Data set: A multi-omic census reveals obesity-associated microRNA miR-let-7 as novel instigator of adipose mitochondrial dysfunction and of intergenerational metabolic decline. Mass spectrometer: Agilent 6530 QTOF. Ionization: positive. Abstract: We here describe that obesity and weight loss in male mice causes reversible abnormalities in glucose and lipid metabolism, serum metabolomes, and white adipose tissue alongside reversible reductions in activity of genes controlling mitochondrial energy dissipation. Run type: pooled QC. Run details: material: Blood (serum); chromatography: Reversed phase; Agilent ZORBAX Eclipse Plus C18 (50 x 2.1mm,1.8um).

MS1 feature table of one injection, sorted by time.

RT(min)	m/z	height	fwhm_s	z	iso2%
1.15	349.069	3.3e3	2	-	-
1.15	127.038	1.1e3	7	-	-
1.15	548.038	9.2e2	3	-	-
1.15	148.092	2.3e3	5	-	-
1.15	189.160	1.1e3	2	-	-
1.15	316.894	1.0e3	3	-	-
1.15	106.050	9.9e2	3	-	-
1.15	224.126	7.8e2	6	-	-
1.15	318.890	7.1e2	4	-	-
1.16	157.011	3.0e3	2	-	-
1.16	215.017	2.1e3	6	-	-
1.16	375.052	1.5e3	3	-	-
1.16	176.116	1.2e3	3	-	-
1.16	260.935	1.0e3	3	-	-
1.16	274.906	1.0e3	3	-	-
1.16	334.996	2.5e3	2	-	-
1.16	194.967	2.4e3	3	-	-
1.16	248.112	1.9e3	2	-	-
1.16	152.055	1.4e3	4	-	-
1.16	185.039	1.3e3	10	-	-
1.16	216.950	1.3e3	2	-	-
1.16	564.030	1.2e3	1	-	-
1.16	586.013	1.1e3	4	-	-
1.16	274.914	1.1e3	3	-	-
1.16	150.997	1.0e3	2	-	-
1.16	436.925	8.3e2	2	-	-
1.16	286.139	7.8e2	2	-	-
1.16	374.848	7.0e2	3	-	-
1.17	258.936	3.0e3	4	-	-
1.17	356.978	2.5e3	2	-	-
1.17	378.955	1.8e3	2	-	-
1.17	298.946	1.7e3	3	-	-
1.17	320.944	1.7e3	3	-	-
1.17	148.962	1.4e3	2	-	-
1.17	408.026	3.2e3	4	1	-
1.17	381.039	2.3e3	3	-	-
1.17	192.033	2.3e3	4	-	-
1.17	236.996	2.2e3	4	-	-
1.17	101.061	2.1e3	2	-	-
1.17	191.042	1.5e3	3	-	-
1.17	193.100	1.4e3	2	-	-
1.17	190.947	1.3e3	2	-	-
1.17	527.979	9.6e2	4	-	-
1.17	289.000	9.0e2	3	-	-
1.17	380.093	7.2e2	2	-	-
1.18	126.021	1.3e3	7	-	-
1.18	165.015	1.1e3	3	-	-
1.18	588.090	8.8e2	4	-	-
1.18	359.051	8.5e2	2	-	-
1.18	505.996	7.7e2	5	-	-
1.18	186.085	2.9e3	4	-	-
1.18	170.043	2.0e3	2	-	-
1.18	205.061	1.0e3	6	-	-
1.19	169.060	3.5e3	6	-	-
1.19	189.125	3.4e3	4	-	-
1.19	196.868	7.0e2	3	-	-
1.20	241.080	1.9e3	2	-	-
1.20	211.106	1.8e3	2	-	-
1.20	384.120	9.2e2	6	-	-
1.21	220.012	2.6e3	2	-	-
1.21	301.113	1.3e3	2	-	-
1.21	163.058	1.1e3	4	-	-
1.21	154.059	1.1e3	4	-	-
1.21	400.071	8.8e2	3	-	-
1.21	277.969	8.8e2	2	-	-
1.21	314.080	7.8e2	2	-	-
1.21	73.154	7.4e2	2	-	-
1.21	55.055	2.1e3	3	-	-
1.21	187.049	1.2e3	3	-	-
1.21	222.010	8.4e2	2	-	-
1.21	150.095	7.9e2	3	-	-
1.22	121.170	1.3e3	5	-	-
1.22	152.061	8.5e2	4	-	-
1.22	209.091	7.5e2	1	-	-
1.22	172.074	1.4e3	3	-	-
1.22	74.024	9.8e2	2	-	-
1.23	251.161	1.7e3	4	-	-
1.23	170.040	2.2e3	4	-	-
1.23	163.114	1.7e3	5	-	-
1.23	245.078	1.6e3	4	-	-
1.23	402.960	1.0e3	4	-	-
1.24	212.975	2.3e3	5	-	-
1.24	328.895	8.1e2	3	-	-
1.25	249.152	1.9e3	7	-	-
1.25	164.095	1.7e3	5	-	-
1.25	214.026	1.4e3	4	-	-
1.25	336.127	1.3e3	4	-	-
1.25	463.090	9.3e2	3	-	-
1.25	64.105	8.6e2	2	-	-
1.25	90.055	3.2e3	4	-	-
1.25	441.110	2.2e3	2	-	-
1.25	177.024	1.9e3	5	-	-
1.25	171.017	1.5e3	4	-	-
1.25	206.967	1.3e3	5	-	-
1.25	270.935	1.1e3	3	-	-
1.25	288.116	8.2e2	3	-	-
1.25	141.067	7.1e2	4	-	-
1.26	172.037	2.3e3	3	-	-
1.26	310.946	1.2e3	2	-	-
1.26	169.987	1.2e3	7	-	-
1.26	358.999	1.0e3	2	-	-
1.26	924.014	9.7e2	21	-	-
1.26	106.168	8.6e2	2	-	-
1.26	289.136	2.6e3	3	-	-
1.26	248.951	1.4e3	5	-	-
1.26	182.986	1.3e3	2	-	-
1.26	107.090	1.0e3	7	-	-
1.26	359.165	8.9e2	3	-	-
1.26	367.160	8.4e2	3	-	-
1.26	271.042	7.8e2	4	-	-
1.26	382.133	7.7e2	2	-	-
1.26	318.101	7.3e2	2	-	-
1.27	477.169	1.5e3	1	-	-
1.27	221.009	8.3e2	3	-	-
1.27	341.158	3.2e3	3	-	-
1.27	345.177	2.4e3	3	-	-
1.27	324.103	2.4e3	5	-	-
1.27	164.091	1.8e3	8	-	-
1.27	163.117	1.5e3	3	-	-
1.27	269.075	1.5e3	5	-	-
1.27	392.028	9.0e2	3	-	-
1.27	263.003	7.0e2	3	-	-
1.28	196.097	3.8e3	3	1	-
1.28	125.988	1.2e3	3	-	-
1.28	428.285	9.5e2	2	-	-
1.28	333.175	8.8e2	4	-	-
1.28	198.862	7.7e2	3	-	-
1.28	86.097	2.0e3	3	-	-
1.28	104.070	1.2e3	3	-	-
1.28	178.120	1.2e3	4	-	-
1.28	131.090	8.6e2	3	-	-
1.29	189.087	2.3e3	5	-	-
1.29	65.019	1.4e3	9	-	-
1.29	233.050	1.1e3	3	-	-
1.29	336.117	8.0e2	2	-	-
1.29	180.896	8.0e2	3	-	-
1.29	320.967	8.0e2	5	-	-
1.29	100.076	2.8e3	9	-	-
1.29	314.124	2.6e3	2	-	-
1.29	224.127	1.1e3	7	-	-
1.29	265.021	1.0e3	6	-	-
1.29	130.010	8.7e2	6	-	-
1.29	227.043	7.9e2	3	-	-
1.30	164.926	2.0e3	2	-	-
1.30	120.070	1.5e3	4	-	-
1.30	102.013	1.2e3	8	-	-
1.30	261.010	1.0e3	3	-	-
1.30	136.054	8.7e2	3	-	-
1.30	106.171	8.2e2	3	-	-
1.30	196.868	7.1e2	4	-	-
1.31	140.066	4.3e3	3	-	-
1.31	225.035	1.7e3	10	-	-
1.31	130.006	8.8e2	8	-	-
1.31	342.076	8.3e2	3	-	-
1.31	177.984	7.9e2	1	-	-
1.31	162.014	4.4e3	2	1	-
1.31	140.032	4.1e3	2	-	-
1.31	265.024	1.2e3	2	-	-
1.32	158.003	2.2e3	8	-	-
1.32	126.020	1.9e3	5	-	-
1.32	64.103	8.1e2	4	-	-
1.32	165.013	2.6e3	2	-	-
1.32	172.956	2.0e3	6	-	-
1.32	127.039	9.3e2	6	-	-
1.33	270.956	2.6e3	3	-	-
1.33	343.164	1.2e3	2	-	-
1.33	248.977	4.4e3	3	-	-
1.33	113.035	2.9e3	2	-	-
1.33	310.973	2.8e3	3	-	-
1.33	259.005	1.5e3	2	-	-
1.33	228.973	9.7e2	2	-	-
1.34	571.039	3.5e3	2	-	-
1.34	549.056	3.3e3	2	-	-
1.34	294.017	3.3e3	2	-	-
1.34	144.100	3.0e3	3	-	-
1.34	286.141	2.0e3	2	-	-
1.34	282.121	1.6e3	3	-	-
1.34	177.089	1.4e3	2	-	-
1.34	761.049	1.3e3	2	-	-
1.34	141.039	8.5e2	3	-	-
1.34	527.064	7.7e2	2	-	-
1.34	166.084	7.3e2	2	-	-
1.34	739.066	7.0e2	2	-	-
1.34	337.064	3.6e3	2	-	-
1.34	359.048	3.2e3	1	-	-
1.34	390.984	3.1e3	2	-	-
1.34	447.690	2.1e3	2	2	-
1.34	268.962	1.5e3	2	-	-
1.34	543.041	1.5e3	1	-	-
1.34	258.110	1.3e3	3	-	-
1.34	541.086	1.2e3	2	-	-
1.34	894.365	1.0e3	3	-	-
1.34	1005.061	9.2e2	2	-	-
1.34	388.048	8.7e2	3	-	-
1.34	580.996	8.4e2	1	-	-
1.34	333.142	7.5e2	2	-	-
1.35	198.037	4.4e3	2	-	-
1.35	176.056	2.3e3	2	-	-
1.35	443.055	1.9e3	2	-	-
1.35	299.960	1.7e3	3	-	-
